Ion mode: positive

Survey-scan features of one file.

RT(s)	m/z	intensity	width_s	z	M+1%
790	301.162	2.8e5	28	-	-
794	277.965	1.3e6	31	-	-
794	217.003	5.7e5	19	-	-
794	196.017	4.5e5	41	-	-
794	245.993	4.1e5	13	-	-
794	197.992	3.1e5	38	-	-
794	234.993	1.9e5	31	-	-
794	141.983	1.5e5	98	-	-
797	207.985	3.3e5	31	-	-
797	261.017	3.0e5	85	-	-
797	180.990	2.3e5	66	-	-
797	145.930	1.7e5	35	-	-
800	145.335	1.0e6	13	-	-
800	304.891	9.5e5	25	-	-
800	304.014	8.1e5	28	-	-
800	204.967	7.2e5	13	-	-
800	259.016	6.1e5	31	-	-
800	223.988	5.7e5	22	-	-
800	226.012	4.4e5	31	-	-
800	312.970	4.4e5	38	-	-
800	199.975	4.1e5	31	-	-
800	324.238	2.9e5	16	-	-
800	139.988	2.8e5	66	-	-
800	217.998	2.5e5	28	-	-
800	272.902	1.7e5	16	-	-
803	258.886	2.9e5	25	-	-
803	213.983	2.5e5	79	-	-
806	318.069	1.0e6	16	-	-
806	171.993	3.0e5	54	-	-
806	301.888	1.7e5	31	-	-
809	186.956	1.1e6	13	-	-
809	370.280	5.6e5	19	-	-
809	353.253	4.6e5	19	-	-
809	203.971	2.9e5	54	-	-
809	234.034	2.1e5	47	-	-
809	139.988	1.8e5	38	-	-
809	213.018	1.8e5	28	-	-
812	201.976	5.4e5	28	-	-
812	230.982	4.4e5	44	-	-
812	375.235	3.7e5	19	-	-
